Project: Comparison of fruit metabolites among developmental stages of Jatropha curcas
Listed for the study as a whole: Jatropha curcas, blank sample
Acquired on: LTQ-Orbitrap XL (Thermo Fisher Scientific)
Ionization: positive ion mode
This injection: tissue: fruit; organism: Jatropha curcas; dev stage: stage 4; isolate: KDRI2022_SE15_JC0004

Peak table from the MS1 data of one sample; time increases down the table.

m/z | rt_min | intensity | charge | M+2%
157.050 | 7.19 | 8.0e4 | - | -
203.103 | 7.19 | 7.4e4 | - | -
128.071 | 7.19 | 6.8e4 | - | -
337.113 | 7.19 | 6.7e4 | - | -
205.071 | 7.19 | 6.5e4 | - | -
345.079 | 7.19 | 6.2e4 | - | -
220.082 | 7.19 | 5.9e4 | - | -
230.102 | 7.19 | 5.7e4 | - | -
812.268 | 7.19 | 4.7e4 | - | -
113.060 | 7.19 | 4.1e4 | - | -
159.065 | 7.19 | 4.1e4 | - | -
797.256 | 7.22 | 1.6e5 | - | -
173.092 | 7.22 | 1.5e5 | - | -
128.034 | 7.22 | 1.2e5 | - | -
175.024 | 7.22 | 1.1e5 | - | -
216.050 | 7.22 | 1.0e5 | - | -
269.123 | 7.22 | 1.0e5 | - | -
233.113 | 7.22 | 9.4e4 | - | -
144.605 | 7.22 | 8.0e4 | - | -
107.070 | 7.22 | 6.9e4 | - | -
117.018 | 7.22 | 6.4e4 | - | -
326.108 | 7.22 | 4.5e4 | - | -
312.130 | 7.22 | 4.4e4 | - | -
130.086 | 7.25 | 3.4e5 | - | -
135.029 | 7.25 | 3.3e5 | - | -
230.990 | 7.25 | 2.7e5 | - | -
172.985 | 7.25 | 2.1e5 | - | -
321.962 | 7.25 | 1.6e5 | - | -
300.144 | 7.25 | 1.5e5 | - | -
193.034 | 7.25 | 1.4e5 | - | -
166.036 | 7.25 | 9.8e4 | - | -
545.944 | 7.25 | 8.9e4 | 3 | -
467.061 | 7.25 | 8.5e4 | - | -
182.081 | 7.25 | 7.6e4 | - | -
292.103 | 7.25 | 7.2e4 | - | -
215.016 | 7.25 | 6.6e4 | - | -
113.023 | 7.25 | 6.2e4 | - | -
189.124 | 7.25 | 5.8e4 | - | -
221.066 | 7.25 | 5.6e4 | - | -
250.016 | 7.25 | 5.4e4 | - | -
206.048 | 7.25 | 5.0e4 | - | -
203.055 | 7.25 | 4.7e4 | - | -
248.113 | 7.25 | 4.0e4 | - | -
960.305 | 7.25 | 4.0e4 | - | -
485.036 | 7.25 | 3.7e4 | - | -
188.092 | 7.28 | 2.3e5 | - | -
186.040 | 7.28 | 1.5e5 | - | -
259.022 | 7.28 | 1.4e5 | - | -
145.068 | 7.28 | 8.3e4 | - | -
181.017 | 7.28 | 7.0e4 | - | -
342.140 | 7.28 | 6.0e4 | - | -
183.005 | 7.28 | 5.8e4 | - | -
269.050 | 7.28 | 5.2e4 | - | -
216.087 | 7.28 | 5.0e4 | - | -
534.936 | 7.28 | 4.5e4 | - | -
222.061 | 7.28 | 4.3e4 | - | -
336.075 | 7.28 | 3.6e4 | - | -
148.061 | 7.30 | 2.6e5 | - | -
220.118 | 7.30 | 2.5e5 | 1 | -
195.088 | 7.30 | 2.5e5 | - | -
152.055 | 7.30 | 2.1e5 | - | -
130.050 | 7.30 | 1.2e5 | - | -
1103.703 | 7.30 | 1.2e5 | - | -
192.123 | 7.30 | 1.1e5 | - | -
157.011 | 7.30 | 9.5e4 | - | -
243.061 | 7.30 | 8.0e4 | - | -
202.017 | 7.30 | 7.3e4 | - | -
282.120 | 7.30 | 6.6e4 | - | -
268.103 | 7.30 | 6.3e4 | - | -
425.041 | 7.30 | 3.8e4 | - | -
294.988 | 7.30 | 3.7e4 | - | -
221.013 | 7.33 | 2.8e5 | 2 | -
309.040 | 7.33 | 1.2e5 | - | -
233.077 | 7.33 | 9.3e4 | - | -
131.000 | 7.33 | 6.1e4 | - | -
289.032 | 7.33 | 3.5e4 | - | -
242.106 | 7.33 | 3.4e4 | - | -
291.020 | 7.36 | 2.5e5 | 1 | 31
197.048 | 7.36 | 8.6e4 | - | -
277.068 | 7.36 | 6.4e4 | - | -
162.040 | 7.36 | 4.1e4 | - | -
239.113 | 7.36 | 3.8e4 | - | -
316.139 | 7.36 | 3.8e4 | - | -
256.103 | 7.36 | 3.7e4 | - | -
247.003 | 7.36 | 3.6e4 | - | -
322.970 | 7.39 | 2.2e5 | - | -
229.975 | 7.39 | 2.1e5 | - | -
441.019 | 7.39 | 1.3e5 | 1 | -
383.004 | 7.39 | 1.0e5 | - | -
146.014 | 7.39 | 8.5e4 | - | -
177.023 | 7.39 | 8.1e4 | - | -
578.931 | 7.39 | 5.7e4 | - | -
256.139 | 7.39 | 4.6e4 | - | -
281.008 | 7.39 | 4.1e4 | - | -
956.918 | 7.39 | 3.7e4 | - | -
309.987 | 7.39 | 3.4e4 | - | -
360.140 | 7.39 | 3.4e4 | - | -
306.997 | 7.42 | 1.9e5 | - | -
154.504 | 7.42 | 9.9e4 | 2 | -
144.105 | 7.42 | 7.1e4 | - | -
287.197 | 7.42 | 5.1e4 | - | -
534.167 | 7.42 | 5.0e4 | - | -
293.000 | 7.42 | 4.1e4 | - | -
675.005 | 7.42 | 3.9e4 | - | -
429.045 | 7.42 | 3.6e4 | - | -
427.030 | 7.45 | 2.3e5 | - | -
473.072 | 7.45 | 2.1e5 | 1 | -
593.941 | 7.45 | 8.0e4 | - | -
235.186 | 7.45 | 6.6e4 | - | -
561.052 | 7.45 | 6.4e4 | - | -
244.034 | 7.45 | 6.3e4 | - | -
293.014 | 7.45 | 5.9e4 | - | -
307.096 | 7.45 | 4.9e4 | - | -
231.098 | 7.45 | 3.7e4 | - | -
211.019 | 7.48 | 7.1e4 | - | -
235.175 | 7.48 | 6.9e4 | - | -
293.002 | 7.48 | 5.5e4 | - | -
313.015 | 7.48 | 5.3e4 | - | -
834.909 | 7.48 | 5.2e4 | 2 | -
204.033 | 7.48 | 4.9e4 | - | -
464.986 | 7.48 | 4.3e4 | - | -
378.044 | 7.48 | 4.0e4 | - | -
635.125 | 7.48 | 4.0e4 | - | -
210.941 | 7.48 | 3.6e4 | - | -
346.125 | 7.51 | 4.1e4 | - | -
365.030 | 7.51 | 4.1e4 | - | -
149.003 | 7.51 | 3.4e4 | - | -
339.050 | 7.54 | 1.8e5 | 1 | -
237.019 | 7.54 | 8.4e4 | - | -
321.040 | 7.54 | 4.1e4 | - | -
128.018 | 7.57 | 1.2e5 | - | -
305.008 | 7.57 | 6.6e4 | - | -
829.393 | 7.57 | 6.2e4 | 2 | -
290.009 | 7.57 | 4.6e4 | - | -
263.087 | 7.60 | 1.6e5 | - | -
190.071 | 7.60 | 1.3e5 | - | -
834.408 | 7.60 | 8.3e4 | - | -
172.153 | 7.60 | 5.9e4 | - | -
311.995 | 7.60 | 4.0e4 | - | -
210.016 | 7.60 | 3.8e4 | - | -
116.510 | 7.63 | 7.3e4 | - | -
198.025 | 7.66 | 3.8e4 | - | -
295.013 | 7.72 | 1.0e5 | - | -
1147.758 | 7.72 | 8.4e4 | - | -
220.020 | 7.72 | 5.5e4 | - | -
179.064 | 7.72 | 3.8e4 | - | -
308.000 | 7.75 | 1.4e5 | 1 | -
239.051 | 7.75 | 1.3e5 | - | -
1124.682 | 7.75 | 6.4e4 | 1 | -
284.018 | 7.75 | 6.2e4 | - | -
819.916 | 7.75 | 5.7e4 | - | -
665.983 | 7.75 | 4.4e4 | - | -
120.029 | 7.75 | 4.1e4 | - | -
378.044 | 7.75 | 3.9e4 | - | -
202.071 | 7.75 | 3.5e4 | - | -
352.046 | 7.75 | 3.3e4 | - | -
131.000 | 7.78 | 4.6e4 | - | -
350.181 | 7.78 | 4.5e4 | - | -
172.976 | 7.78 | 3.5e4 | - | -
246.996 | 7.78 | 3.3e4 | - | -
178.993 | 7.81 | 1.1e5 | - | -
218.102 | 7.84 | 2.2e5 | 1 | -
160.060 | 7.84 | 1.4e5 | - | -
1146.755 | 7.84 | 9.2e4 | - | -
553.261 | 7.84 | 6.2e4 | - | -
593.272 | 7.87 | 1.5e5 | 3 | -
1123.679 | 7.87 | 8.8e4 | - | -
235.170 | 7.87 | 3.9e4 | - | -
246.019 | 7.90 | 1.0e5 | - | -
284.266 | 7.90 | 8.0e4 | - | -
250.998 | 7.90 | 4.6e4 | - | -
265.050 | 7.93 | 2.4e5 | 1 | -
220.118 | 7.93 | 5.7e4 | - | -
247.129 | 7.93 | 4.9e4 | - | -
294.264 | 7.93 | 3.8e4 | - | -
107.505 | 7.96 | 1.3e5 | - | -
235.184 | 7.99 | 9.9e4 | - | -
223.003 | 7.99 | 6.1e4 | - | -
176.997 | 7.99 | 6.0e4 | - | -
415.198 | 7.99 | 5.6e4 | 2 | -
254.975 | 7.99 | 3.7e4 | - | -
251.016 | 8.03 | 1.2e5 | - | -
427.378 | 8.09 | 3.4e4 | - | -
332.134 | 8.12 | 3.4e5 | - | -
249.206 | 8.12 | 6.6e4 | - | -
178.977 | 8.12 | 5.4e4 | - | -
255.232 | 8.15 | 1.3e5 | - | -
222.097 | 8.15 | 5.1e4 | - | -
415.449 | 8.15 | 4.6e4 | - | -
378.044 | 8.15 | 4.1e4 | - | -
429.240 | 8.15 | 4.0e4 | - | -
201.993 | 8.18 | 2.6e5 | - | -
139.050 | 8.18 | 9.0e4 | - | -
162.071 | 8.18 | 7.0e4 | - | -
175.036 | 8.18 | 4.4e4 | - | -
121.120 | 8.18 | 4.3e4 | - | -
469.354 | 8.18 | 3.3e4 | - | -
333.137 | 8.21 | 4.8e4 | - | -
192.087 | 8.21 | 4.0e4 | - | -
130.008 | 8.24 | 2.1e5 | - | -
578.597 | 8.24 | 7.3e4 | - | -
262.050 | 8.24 | 3.6e4 | - | -
1141.659 | 8.24 | 3.4e4 | - | -
256.082 | 8.28 | 7.7e4 | - | -
563.934 | 8.28 | 3.8e4 | - | -
307.083 | 8.31 | 2.9e5 | 2 | -
411.701 | 8.31 | 8.1e4 | - | -
153.016 | 8.31 | 3.6e4 | - | -
232.022 | 8.31 | 3.3e4 | - | -
182.985 | 8.34 | 8.8e4 | - | -
534.936 | 8.34 | 5.3e4 | - | -
257.248 | 8.34 | 3.8e4 | - | -
196.154 | 8.34 | 3.7e4 | - | -
285.279 | 8.34 | 3.6e4 | - | -
132.004 | 8.37 | 8.8e4 | - | -
238.092 | 8.37 | 6.7e4 | - | -
190.065 | 8.37 | 3.8e4 | - | -
221.024 | 8.40 | 1.4e5 | - | -
297.040 | 8.40 | 4.0e4 | - | -
130.159 | 8.40 | 3.3e4 | - | -
116.053 | 8.43 | 5.9e4 | - | -
102.034 | 8.43 | 4.9e4 | - | -
181.102 | 8.43 | 3.8e4 | - | -
266.123 | 8.43 | 3.6e4 | - | -
143.040 | 8.46 | 9.7e4 | - | -
251.034 | 8.46 | 9.1e4 | - | -
151.035 | 8.46 | 3.4e4 | - | -
134.987 | 8.50 | 2.3e5 | - | -
204.027 | 8.50 | 1.9e5 | - | -
141.959 | 8.50 | 1.2e5 | - | -
125.986 | 8.50 | 7.0e4 | - | -
237.091 | 8.50 | 6.5e4 | - | -
106.992 | 8.50 | 6.5e4 | - | -
206.066 | 8.50 | 6.2e4 | - | -
176.013 | 8.50 | 5.8e4 | - | -
181.011 | 8.50 | 5.3e4 | - | -
236.089 | 8.50 | 4.2e4 | - | -
192.061 | 8.50 | 3.9e4 | - | -
172.055 | 8.50 | 3.5e4 | - | -
269.082 | 8.53 | 7.9e4 | - | -
267.268 | 8.53 | 7.8e4 | - | -
173.030 | 8.53 | 4.2e4 | - | -
130.526 | 8.53 | 3.8e4 | - | -
235.076 | 8.53 | 3.4e4 | - | -
116.976 | 8.53 | 3.4e4 | - | -
176.032 | 8.56 | 1.4e5 | - | -
136.062 | 8.56 | 1.2e5 | - | -
235.175 | 8.56 | 5.6e4 | - | -
564.268 | 8.56 | 5.2e4 | 3 | -
150.014 | 8.56 | 4.9e4 | - | -
201.008 | 8.56 | 4.8e4 | - | -
121.120 | 8.56 | 3.7e4 | - | -
179.013 | 8.59 | 1.1e5 | - | -
195.063 | 8.59 | 8.9e4 | - | -
199.029 | 8.59 | 7.0e4 | - | -
169.122 | 8.59 | 3.9e4 | - | -
150.058 | 8.62 | 2.7e5 | - | -
218.060 | 8.62 | 1.5e5 | - | -
297.058 | 8.62 | 9.3e4 | - | -
227.035 | 8.62 | 4.2e4 | - | -
190.995 | 8.62 | 3.8e4 | - | -
563.331 | 8.62 | 3.8e4 | - | -
380.042 | 8.62 | 3.6e4 | - | -
167.013 | 8.62 | 3.6e4 | - | -
207.985 | 8.68 | 4.8e4 | - | -
209.024 | 8.71 | 4.2e4 | - | -
120.024 | 8.74 | 8.8e4 | - | -
553.596 | 8.74 | 6.0e4 | - | -
812.420 | 8.78 | 1.1e5 | - | -
250.051 | 8.78 | 5.8e4 | - | -
411.951 | 8.78 | 4.8e4 | - | -
289.060 | 8.78 | 3.7e4 | - | -
253.216 | 8.78 | 3.5e4 | - | -
149.039 | 8.78 | 3.5e4 | - | -
223.058 | 8.81 | 1.1e5 | - | -
147.065 | 8.81 | 6.0e4 | - | -
274.998 | 8.81 | 4.5e4 | - | -
251.052 | 8.81 | 3.8e4 | - | -
330.076 | 8.81 | 3.3e4 | - | -
227.016 | 8.84 | 1.3e5 | - | -
169.013 | 8.84 | 1.3e5 | - | -
235.175 | 8.84 | 5.4e4 | - | -
264.071 | 8.84 | 4.0e4 | - | -
163.021 | 8.84 | 3.9e4 | - | -
142.508 | 8.84 | 3.9e4 | - | -
242.990 | 8.87 | 2.7e5 | 1 | 9
187.024 | 8.87 | 2.6e5 | 1 | -
135.065 | 8.87 | 1.9e5 | - | -
205.034 | 8.87 | 1.1e5 | - | -
113.023 | 8.87 | 8.8e4 | - | -
421.019 | 8.87 | 8.2e4 | - | -
117.055 | 8.87 | 7.7e4 | - | -
172.060 | 8.87 | 5.5e4 | - | -
207.008 | 8.87 | 4.6e4 | - | -
351.050 | 8.90 | 7.1e4 | - | -
205.029 | 8.90 | 6.3e4 | - | -
221.060 | 8.90 | 4.8e4 | - | -
215.016 | 8.93 | 1.7e5 | - | -
403.135 | 8.93 | 8.7e4 | 1 | -
250.092 | 8.93 | 4.4e4 | - | -
307.024 | 8.93 | 4.3e4 | - | -
274.092 | 8.97 | 1.3e5 | - | -
309.022 | 9.03 | 1.6e5 | - | -
397.056 | 9.03 | 7.4e4 | - | -
312.980 | 9.03 | 3.9e4 | - | -
369.079 | 9.03 | 3.3e4 | - | -
323.055 | 9.06 | 3.2e5 | 1 | -
173.056 | 9.06 | 2.5e5 | - | -
157.021 | 9.06 | 1.5e5 | - | -
224.055 | 9.06 | 1.4e5 | - | -
386.108 | 9.06 | 8.6e4 | 1 | -
321.093 | 9.06 | 5.0e4 | - | -
215.139 | 9.06 | 4.1e4 | - | -
256.030 | 9.06 | 4.1e4 | - | -
206.045 | 9.06 | 3.5e4 | - | -
136.508 | 9.09 | 1.7e5 | - | -
287.980 | 9.09 | 1.5e5 | - | -
306.988 | 9.09 | 1.4e5 | - | -
612.942 | 9.09 | 8.8e4 | - | -
613.276 | 9.09 | 4.3e4 | - | -
129.127 | 9.09 | 4.2e4 | - | -
302.039 | 9.09 | 3.5e4 | - | -
261.009 | 9.09 | 3.3e4 | - | -
210.056 | 9.12 | 5.2e4 | - | -
102.093 | 9.12 | 4.7e4 | - | -
137.060 | 9.12 | 4.0e4 | - | -
230.995 | 9.12 | 3.4e4 | - | -
154.086 | 9.15 | 1.3e5 | - | -
157.013 | 9.15 | 1.1e5 | - | -
204.019 | 9.15 | 6.0e4 | - | -
500.550 | 9.15 | 5.6e4 | - | -
211.058 | 9.15 | 4.3e4 | - | -
409.031 | 9.18 | 3.9e4 | - | -
122.126 | 9.21 | 2.2e5 | - | -
599.058 | 9.21 | 1.4e5 | - | -
404.537 | 9.21 | 1.1e5 | 2 | -
185.117 | 9.21 | 4.0e4 | - | -
831.020 | 9.21 | 3.7e4 | - | -
199.235 | 9.21 | 3.5e4 | - | -
438.981 | 9.23 | 3.1e5 | 1 | -
1102.700 | 9.23 | 2.9e5 | - | -
437.973 | 9.23 | 1.5e5 | - | -
407.031 | 9.23 | 1.2e5 | - | -
817.032 | 9.23 | 9.0e4 | 1 | -
146.092 | 9.23 | 6.6e4 | - | -
429.026 | 9.23 | 5.8e4 | - | -
791.085 | 9.23 | 4.7e4 | - | -
188.738 | 9.23 | 3.4e4 | - | -
238.092 | 9.26 | 3.0e5 | 1 | -
500.048 | 9.26 | 1.8e5 | - | -
129.018 | 9.26 | 1.8e5 | - | -
602.050 | 9.26 | 1.5e5 | 1 | -
423.017 | 9.26 | 1.3e5 | 1 | -
676.617 | 9.26 | 5.2e4 | - | -
985.101 | 9.26 | 4.9e4 | - | -
139.003 | 9.26 | 4.9e4 | - | -
210.069 | 9.26 | 4.7e4 | - | -
618.073 | 9.26 | 3.8e4 | - | -
703.092 | 9.26 | 3.8e4 | - | -
799.105 | 9.26 | 3.7e4 | - | -
786.142 | 9.26 | 3.7e4 | - | -
253.092 | 9.26 | 3.7e4 | - | -
823.035 | 9.26 | 3.5e4 | - | -
407.043 | 9.29 | 3.8e5 | 1 | 7
906.429 | 9.29 | 1.4e5 | - | -
596.062 | 9.29 | 4.9e4 | - | -
600.061 | 9.29 | 3.7e4 | - | -
512.027 | 9.29 | 3.5e4 | - | -
793.074 | 9.32 | 1.6e5 | 1 | -
210.056 | 9.32 | 1.3e5 | - | -
210.066 | 9.32 | 9.2e4 | - | -
193.030 | 9.32 | 5.7e4 | - | -
409.008 | 9.32 | 5.7e4 | - | -
177.039 | 9.32 | 4.7e4 | - | -
210.052 | 9.32 | 4.0e4 | - | -
339.092 | 9.32 | 3.8e4 | - | -
594.115 | 9.32 | 3.6e4 | - | -
356.119 | 9.35 | 5.1e4 | - | -
906.931 | 9.38 | 1.4e5 | - | -
104.115 | 9.38 | 9.3e4 | - | -
348.070 | 9.38 | 7.4e4 | - | -
416.014 | 9.38 | 3.5e4 | - | -
535.604 | 9.38 | 3.4e4 | - | -
136.508 | 9.41 | 1.6e5 | - | -
423.008 | 9.41 | 5.1e4 | - | -
676.951 | 9.44 | 5.4e4 | - | -
236.999 | 9.47 | 7.6e4 | - | -
826.409 | 9.47 | 3.9e4 | - | -
309.022 | 9.50 | 1.2e5 | - | -
281.008 | 9.50 | 1.1e5 | - | -
725.235 | 9.50 | 8.7e4 | - | -
263.087 | 9.50 | 8.3e4 | - | -
141.091 | 9.50 | 5.0e4 | - | -
351.014 | 9.50 | 4.8e4 | - | -
125.986 | 9.50 | 4.1e4 | - | -
589.083 | 9.50 | 4.1e4 | - | -
195.063 | 9.50 | 3.6e4 | - | -
664.117 | 9.53 | 3.0e5 | - | -
137.059 | 9.53 | 1.7e5 | - | -
307.024 | 9.53 | 9.1e4 | - | -
